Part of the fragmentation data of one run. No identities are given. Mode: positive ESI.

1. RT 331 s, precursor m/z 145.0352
122.019/100,
145.035/16,
97.008/11,
121.966/7,
78.997/6,
60.987/5,
104.009/4,
62.930/3,
140.030/2,
84.960/2

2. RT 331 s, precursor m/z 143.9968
84.960/100,
98.060/15,
102.971/12,
98.097/9,
70.066/4,
125.987/4,
120.980/3,
72.016/2,
143.997/2,
86.877/2

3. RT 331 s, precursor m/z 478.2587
327.158/100,
159.117/51,
478.259/21,
239.107/11,
224.082/5,
281.152/5,
309.148/3,
211.112/3,
124.112/2,
137.096/2

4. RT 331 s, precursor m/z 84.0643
56.050/100,
71.052/7

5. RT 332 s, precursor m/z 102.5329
56.965/100,
79.018/37,
88.024/17,
70.013/11

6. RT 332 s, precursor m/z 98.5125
56.965/100

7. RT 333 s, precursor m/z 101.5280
56.965/100,
79.018/49,
70.013/16,
88.024/15,
59.061/3

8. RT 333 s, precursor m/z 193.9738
135.044/100,
58.066/29,
107.049/20,
176.071/2,
152.947/2

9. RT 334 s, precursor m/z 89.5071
72.081/100,
61.029/20,
72.045/10,
70.065/5

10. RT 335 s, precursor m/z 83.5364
56.050/100,
72.133/38,
81.749/25

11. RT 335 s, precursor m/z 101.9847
56.965/100,
79.018/47,
88.024/22,
70.013/14

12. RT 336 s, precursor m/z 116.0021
70.066/100,
56.965/27,
88.076/4,
60.045/4,
74.024/4,
58.066/3,
71.049/3

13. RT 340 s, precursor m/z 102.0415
56.966/100,
79.018/47,
88.024/23,
70.013/15

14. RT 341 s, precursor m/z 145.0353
122.019/100,
145.035/18,
97.008/11,
121.966/8,
78.998/6,
60.987/4,
104.009/4,
62.930/3,
140.030/3,
84.960/2

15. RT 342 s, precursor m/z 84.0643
56.050/100,
71.051/7,
67.055/5,
71.048/5

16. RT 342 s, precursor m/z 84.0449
84.045/100,
56.050/21

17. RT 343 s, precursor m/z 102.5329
56.965/100,
79.018/38,
88.023/16,
70.013/6

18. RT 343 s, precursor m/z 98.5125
56.965/100

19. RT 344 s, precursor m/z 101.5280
56.965/100,
79.018/49,
88.024/16,
70.013/16,
59.061/3

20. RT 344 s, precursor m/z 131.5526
122.019/100,
86.097/49,
99.004/47,
97.008/10,
78.997/5,
80.993/5,
104.009/4,
69.071/3,
120.024/3,
60.987/3

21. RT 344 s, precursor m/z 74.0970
74.097/100,
56.050/18,
57.034/11

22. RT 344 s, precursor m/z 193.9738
135.044/100,
58.066/24,
107.049/18,
176.070/3,
152.947/2

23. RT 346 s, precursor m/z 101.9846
56.965/100,
79.018/40,
88.024/28,
70.013/14

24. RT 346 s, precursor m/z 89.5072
72.081/100,
61.029/17,
72.045/8

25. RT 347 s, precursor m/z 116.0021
70.066/100,
56.965/25,
74.024/5,
88.076/4,
60.045/4,
74.060/3,
53.905/2

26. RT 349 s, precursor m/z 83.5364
56.050/100,
71.872/32

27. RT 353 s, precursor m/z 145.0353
122.019/100,
145.035/20,
97.008/14,
121.966/11,
78.998/6,
62.930/4,
104.009/4,
60.987/3,
140.030/3,
120.024/2

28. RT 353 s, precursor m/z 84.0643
56.050/100

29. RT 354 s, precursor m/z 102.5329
56.965/100,
79.018/42,
88.023/16,
70.013/10

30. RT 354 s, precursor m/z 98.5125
56.965/100

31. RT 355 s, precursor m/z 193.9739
135.044/100,
58.066/28,
107.049/20,
170.958/4

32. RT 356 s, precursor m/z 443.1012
443.100/100,
149.060/63,
105.034/55,
197.012/53,
215.022/17,
56.965/16,
267.054/11,
163.027/10,
179.002/10,
220.028/9,
311.080/9,
415.104/7,
84.960/2,
293.071/2,
53.039/2,
95.050/2,
119.002/1,
224.994/1

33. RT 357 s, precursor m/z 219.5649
105.034/100,
197.012/29,
56.965/14,
95.049/11,
215.022/8,
179.001/6,
106.037/6,
163.028/6,
53.039/4,
198.015/2,
119.002/2,
187.028/2

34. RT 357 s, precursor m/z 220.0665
105.034/100,
197.012/28,
56.966/15,
95.049/11,
106.037/8,
215.022/8,
163.028/7,
179.001/6,
53.039/5,
201.005/3,
119.002/3,
198.015/3

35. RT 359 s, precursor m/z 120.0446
102.092/100,
120.044/7,
103.054/7,
59.074/5

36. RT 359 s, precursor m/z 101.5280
56.965/100,
79.018/47,
70.013/16,
88.024/16,
59.061/4

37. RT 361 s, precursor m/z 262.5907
84.960/100,
228.067/92,
219.061/35,
251.083/16,
102.971/13,
237.072/13,
56.966/8,
242.077/7,
210.056/6,
125.986/5,
201.051/4

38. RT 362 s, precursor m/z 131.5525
122.019/100,
86.097/71,
99.004/52,
97.008/13,
78.998/6,
80.993/5,
104.009/4,
69.071/4

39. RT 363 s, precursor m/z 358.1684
335.152/100,
358.168/28,
317.141/28,
326.147/23,
353.163/18,
337.655/11,
56.965/10,
281.143/6,
346.661/5,
263.131/5,
291.126/4,
245.120/3,
338.156/3,
256.062/3

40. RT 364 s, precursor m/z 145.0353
122.019/100,
145.035/21,
97.008/14,
121.966/14,
78.998/7,
62.930/6,
60.987/4,
104.009/3,
84.960/3,
140.030/2

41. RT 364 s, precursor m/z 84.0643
56.050/100

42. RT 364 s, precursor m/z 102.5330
56.965/100,
79.018/36,
88.024/25,
70.013/14

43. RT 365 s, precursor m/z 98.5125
56.966/100,
70.066/3,
57.045/3

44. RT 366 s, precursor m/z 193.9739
135.044/100,
58.066/24,
107.049/18,
170.958/4

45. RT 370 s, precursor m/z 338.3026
338.303/100,
56.966/1,
202.173/1,
197.155/1,
57.987/1,
81.072/1

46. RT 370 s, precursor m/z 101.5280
56.965/100,
79.018/47,
88.024/16,
70.013/15,
59.061/4

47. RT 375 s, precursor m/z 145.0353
122.019/100,
145.035/24,
121.966/18,
97.008/13,
62.930/8,
78.997/5,
60.987/5,
104.009/4,
140.030/4,
84.960/3,
120.024/2,
103.956/2

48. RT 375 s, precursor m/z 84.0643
56.050/100

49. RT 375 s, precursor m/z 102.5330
56.965/100,
79.018/37,
88.024/14,
70.013/11

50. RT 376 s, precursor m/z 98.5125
56.965/100,
57.045/4,
70.991/2

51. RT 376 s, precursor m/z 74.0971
74.097/100,
56.050/18,
57.034/7,
72.221/1,
57.071/1

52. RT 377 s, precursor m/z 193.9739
135.044/100,
58.066/24,
107.049/17,
170.958/3,
152.947/2

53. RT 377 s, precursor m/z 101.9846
56.965/100,
79.018/47,
88.024/22,
70.013/14

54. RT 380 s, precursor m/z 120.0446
102.092/100,
120.045/25,
103.054/8,
56.050/6

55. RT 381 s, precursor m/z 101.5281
56.965/100,
79.018/48,
88.024/16,
70.013/15,
59.061/5

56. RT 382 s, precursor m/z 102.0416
56.965/100,
79.018/48,
88.024/18,
70.013/11

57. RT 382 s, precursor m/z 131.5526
122.019/100,
86.097/82,
99.004/53,
97.008/11,
104.009/5,
78.998/5,
80.993/5,
60.987/4,
69.070/2

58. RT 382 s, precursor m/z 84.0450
84.045/100,
56.050/23,
67.055/1,
72.963/1,
76.977/1

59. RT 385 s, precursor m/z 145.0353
122.019/100,
145.035/24,
121.966/21,
97.008/12,
62.930/10,
78.998/5,
104.009/4,
60.987/3,
140.030/3,
120.024/2,
103.956/2

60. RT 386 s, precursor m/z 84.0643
56.050/100

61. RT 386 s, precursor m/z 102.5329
56.965/100,
79.018/41,
88.024/15,
70.013/13

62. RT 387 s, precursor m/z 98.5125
56.965/100,
57.045/4,
70.066/2

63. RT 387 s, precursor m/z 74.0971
74.097/100,
56.050/13,
57.034/8,
70.682/4,
57.071/2

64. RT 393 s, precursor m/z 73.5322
56.050/100,
70.548/55,
57.034/25,
70.545/13,
68.484/11,
52.635/10

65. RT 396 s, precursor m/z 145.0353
122.019/100,
121.966/29,
145.035/24,
97.008/14,
62.930/13,
78.998/7,
84.960/4,
104.009/4,
60.987/4,
103.956/3,
140.030/3,
120.024/2

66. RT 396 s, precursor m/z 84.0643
56.050/100,
72.008/4,
67.055/4

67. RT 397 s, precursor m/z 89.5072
72.081/100,
61.029/23,
73.037/5

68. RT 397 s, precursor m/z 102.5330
56.966/100,
79.018/43,
88.023/19,
70.013/12,
71.884/3

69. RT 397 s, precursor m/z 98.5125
56.965/100,
70.066/5,
57.045/2

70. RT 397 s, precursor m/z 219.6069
56.965/100,
57.071/70,
185.083/40,
208.099/28,
176.077/26,
164.077/18,
175.112/16,
194.088/12,
173.083/12,
126.033/11,
199.094/11,
70.971/11,
135.038/6,
189.164/5,
105.034/4,
105.070/4,
81.070/3,
204.135/3

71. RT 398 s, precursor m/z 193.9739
135.044/100,
58.066/22,
107.049/21,
179.107/16,
151.075/4,
176.071/3

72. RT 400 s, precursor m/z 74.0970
74.097/100,
56.050/15,
57.034/8,
70.000/7,
57.071/1,
68.057/1

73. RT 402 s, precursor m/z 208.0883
84.960/100,
143.997/23,
125.986/18,
102.970/15,
167.013/9,
120.981/4,
56.965/3,
184.969/2

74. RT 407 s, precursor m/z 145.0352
122.019/100,
121.966/37,
145.035/24,
62.930/17,
97.008/11,
78.997/7,
60.987/5,
104.009/4,
103.956/4,
120.024/3,
84.960/3,
70.924/3

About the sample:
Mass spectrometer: Q Exactive Plus
Preparation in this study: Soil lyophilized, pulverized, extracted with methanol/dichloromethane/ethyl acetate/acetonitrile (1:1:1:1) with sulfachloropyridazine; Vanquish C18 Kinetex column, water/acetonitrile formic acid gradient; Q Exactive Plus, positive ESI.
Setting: city: Oklahoma City
Extract: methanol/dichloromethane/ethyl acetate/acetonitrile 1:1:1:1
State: OK
Material: backyard soil
Method: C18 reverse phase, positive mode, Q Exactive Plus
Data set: Universtiy of Oklahoma USA soils 2019
